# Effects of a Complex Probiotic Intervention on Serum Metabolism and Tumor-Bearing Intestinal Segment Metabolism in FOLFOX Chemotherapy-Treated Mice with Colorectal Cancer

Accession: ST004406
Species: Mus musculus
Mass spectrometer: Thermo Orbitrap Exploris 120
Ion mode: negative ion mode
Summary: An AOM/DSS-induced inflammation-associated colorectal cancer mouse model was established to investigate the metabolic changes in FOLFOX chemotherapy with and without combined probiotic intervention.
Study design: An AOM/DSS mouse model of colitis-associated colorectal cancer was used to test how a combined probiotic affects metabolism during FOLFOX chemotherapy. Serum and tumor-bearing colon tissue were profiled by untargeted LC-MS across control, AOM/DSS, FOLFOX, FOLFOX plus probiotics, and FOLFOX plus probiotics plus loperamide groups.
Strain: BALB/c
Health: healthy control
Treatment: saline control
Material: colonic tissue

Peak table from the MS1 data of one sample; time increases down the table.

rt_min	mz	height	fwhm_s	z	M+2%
1.81	636.421	6.8e5	4	1	-
1.81	977.586	6.8e5	3	-	-
1.81	536.334	4.9e5	3	-	-
1.81	347.108	4.2e5	12	-	-
1.81	364.123	3.6e5	11	-	-
1.81	392.118	3.4e5	5	-	-
1.81	179.031	3.2e5	16	-	-
1.81	981.627	3.2e5	3	-	-
1.81	152.995	3.2e5	11	-	-
1.81	993.621	2.9e5	3	-	-
1.81	83.025	2.8e5	30	-	-
1.81	164.056	2.5e5	19	-	-
1.81	523.276	2.1e5	3	-	-
1.81	112.003	1.4e5	28	-	-
1.81	604.308	1.3e5	6	-	-
1.82	247.111	1.1e6	4	-	-
1.82	923.585	1.0e6	3	1	-
1.82	79.957	8.9e5	50	-	-
1.82	915.619	7.9e5	3	-	-
1.82	502.292	7.2e5	4	-	-
1.82	777.381	4.6e5	3	-	-
1.82	362.127	3.5e5	13	-	-
1.82	190.017	3.0e5	3	-	-
1.82	723.381	2.6e5	3	-	-
1.82	488.089	2.4e5	10	-	-
1.82	161.035	1.8e5	42	-	-
1.82	225.016	1.6e5	21	-	-
1.84	931.612	8.1e5	3	1	-
1.84	951.569	6.2e5	3	-	-
1.84	855.499	5.6e5	3	1	-
1.84	552.328	5.3e5	4	1	-
1.84	134.047	4.4e5	28	-	-
1.84	111.947	4.3e5	36	-	-
1.84	536.206	4.2e5	3	-	-
1.84	95.280	3.5e5	3	-	-
1.84	627.323	3.5e5	3	-	-
1.84	832.509	2.7e5	3	-	-
1.84	626.294	2.6e5	3	-	-
1.84	594.269	2.5e5	3	-	-
1.84	641.088	1.5e5	35	-	-
1.84	392.032	1.5e5	4	-	-
1.84	513.292	1.3e5	3	-	-
1.84	268.030	1.3e5	5	-	-
1.84	250.144	1.2e5	21	-	-
1.85	534.258	1.5e6	3	1	-
1.85	612.314	1.3e6	3	1	-
1.85	521.259	8.3e5	4	1	-
1.85	895.552	8.1e5	3	-	-
1.85	838.557	7.3e5	3	1	-
1.85	537.232	6.5e5	3	-	-
1.85	666.315	5.1e5	3	-	-
1.85	510.318	5.0e5	3	-	-
1.85	224.067	4.6e5	10	-	-
1.85	458.264	4.4e5	3	-	-
1.85	562.385	4.3e5	3	-	-
1.85	837.542	4.1e5	4	-	-
1.85	196.001	3.9e5	29	-	-
1.85	494.240	3.2e5	3	-	-
1.85	806.497	2.3e5	3	-	-
1.85	560.369	2.2e5	3	-	-
1.85	309.278	2.2e5	45	-	-
1.85	413.289	2.0e5	36	-	-
1.85	809.513	1.8e5	4	-	-
1.85	166.061	1.8e5	44	-	-
1.86	476.276	1.2e6	3	1	-
1.86	258.054	1.1e6	5	-	-
1.86	610.296	1.0e6	3	-	-
1.86	102.027	8.3e5	13	-	-
1.86	985.657	7.7e5	3	1	-
1.86	321.049	4.8e5	6	-	-
1.86	611.368	2.8e5	7	-	-
1.86	330.113	2.4e5	3	-	-
1.86	84.009	1.7e5	35	-	-
1.86	208.001	1.5e5	9	-	-
1.87	534.354	1.5e6	3	1	-
1.87	303.058	1.4e6	3	-	-
1.87	957.628	1.1e6	3	1	-
1.87	250.950	9.5e5	5	-	-
1.87	606.375	9.4e5	3	1	-
1.87	586.299	8.1e5	3	-	-
1.87	325.040	7.7e5	3	-	-
1.87	414.125	7.7e5	5	-	-
1.87	275.008	6.3e5	4	-	-
1.87	233.029	5.1e5	29	-	-
1.87	112.040	3.2e5	29	-	-
1.87	250.057	2.5e5	4	-	-
1.87	272.040	2.2e5	12	-	-
1.87	594.375	2.2e5	3	-	-
1.87	86.024	2.2e5	31	-	-
1.87	215.018	1.9e5	3	-	-
1.87	696.370	1.8e5	5	-	-
1.87	350.057	1.6e5	21	-	-
1.87	474.259	1.4e5	5	-	-
1.87	158.988	1.4e5	3	-	-
1.88	177.990	1.5e6	18	-	-
1.88	788.541	7.7e5	5	1	-
1.88	624.385	7.6e5	3	-	-
1.88	508.339	7.0e5	3	-	-
1.88	664.378	6.3e5	3	-	-
1.88	621.386	5.5e5	3	-	-
1.88	680.351	5.3e5	3	-	-
1.88	786.526	5.3e5	4	1	-
1.88	532.339	4.9e5	3	-	-
1.88	628.399	3.6e5	3	-	-
1.88	831.499	3.3e5	3	-	-
1.88	450.260	3.1e5	3	-	-
1.88	72.993	2.6e5	46	-	-
1.88	236.041	1.7e5	3	-	-
1.88	297.242	1.3e5	7	-	-
1.89	556.319	1.1e6	5	-	-
1.89	853.433	7.8e5	4	1	-
1.89	560.283	6.4e5	3	-	-
1.89	807.499	6.2e5	3	1	-
1.89	441.088	6.1e5	3	-	-
1.89	658.356	4.8e5	3	-	-
1.89	851.414	4.6e5	2	-	-
1.89	171.040	3.0e5	6	-	-
1.89	571.336	2.6e5	5	-	-
1.89	95.025	2.2e5	25	-	-
1.89	241.216	1.6e5	43	-	-
1.90	419.105	1.3e6	3	-	-
1.90	349.075	1.1e6	3	-	-
1.90	704.361	1.1e6	4	1	-
1.90	325.106	8.2e5	5	-	-
1.90	610.369	7.6e5	3	-	-
1.90	365.049	7.0e5	3	-	-
1.90	524.276	6.6e5	3	-	-
1.90	612.385	6.4e5	4	-	-
1.90	786.402	5.1e5	2	-	-
1.90	730.376	4.9e5	4	-	-
1.90	774.401	4.9e5	3	-	-
1.90	494.323	3.9e5	3	-	-
1.90	593.354	3.7e5	3	-	-
1.90	914.435	3.5e5	2	-	-
1.90	566.345	3.2e5	3	-	-
1.90	530.172	2.5e5	3	-	-
1.90	972.441	2.4e5	3	-	-
1.90	594.410	2.3e5	3	-	-
1.90	760.510	1.7e5	3	-	-
1.90	74.024	1.3e5	5	-	-
1.91	530.299	1.3e6	3	1	30
1.91	504.307	1.3e6	4	1	-
1.91	303.049	1.2e6	6	-	-
1.91	557.134	8.9e5	5	1	-
1.91	571.128	8.2e5	5	1	-
1.91	798.379	6.1e5	3	-	-
1.91	281.050	5.6e5	5	-	-
1.91	573.105	5.4e5	5	-	-
1.91	84.712	4.3e5	3	-	-
1.91	280.066	4.1e5	7	-	-
1.91	235.108	4.1e5	3	-	-
1.91	366.103	3.7e5	3	-	-
1.91	305.046	3.7e5	5	-	-
1.91	636.346	3.6e5	3	-	-
1.91	263.040	3.5e5	7	-	-
1.91	598.367	3.5e5	3	-	-
1.91	1093.478	3.3e5	3	-	-
1.91	212.082	1.9e5	7	-	-
1.91	188.056	1.8e5	7	-	-
1.91	671.351	1.4e5	3	-	-
1.92	586.360	1.1e6	3	1	-
1.92	743.407	7.9e5	3	-	-
1.92	492.308	3.5e5	3	-	-
1.92	282.082	2.6e5	7	-	-
1.92	874.416	2.4e5	3	-	-
1.93	1016.464	1.3e6	3	1	-
1.93	179.055	1.2e6	4	-	-
1.93	630.324	1.0e6	3	1	-
1.93	973.622	9.4e5	3	1	-
1.93	1042.519	6.7e5	3	1	-
1.93	760.387	5.6e5	3	1	-
1.93	864.471	5.6e5	3	-	-
1.93	837.435	4.6e5	3	-	-
1.93	741.391	4.3e5	3	1	-
1.93	670.318	3.2e5	3	-	-
1.93	115.021	3.0e5	5	-	-
1.93	592.321	2.8e5	3	-	-
1.93	1071.313	1.9e5	3	-	-
1.93	415.305	1.7e5	42	-	-
1.93	290.059	1.5e5	9	-	-
1.93	293.149	1.5e5	3	-	-
1.95	379.085	1.4e6	6	1	-
1.95	1014.450	1.2e6	3	1	-
1.95	395.059	1.2e6	5	1	-
1.95	569.357	1.1e6	5	1	-
1.95	492.343	5.7e5	3	1	-
1.95	265.118	5.3e5	4	-	-
1.95	543.302	5.1e5	3	-	-
1.95	189.054	4.5e5	5	-	-
1.95	541.287	4.5e5	3	-	-
1.95	221.011	4.2e5	5	-	-
1.95	542.340	4.2e5	7	-	-
1.95	307.033	2.6e5	3	-	-
1.95	453.163	2.3e5	3	-	-
1.95	390.168	2.3e5	3	-	-
1.96	215.139	1.5e6	3	-	-
1.96	217.011	1.1e6	4	-	-
1.96	171.027	1.1e6	9	-	-
1.96	564.364	9.6e5	3	-	-
1.96	594.375	6.4e5	3	-	-
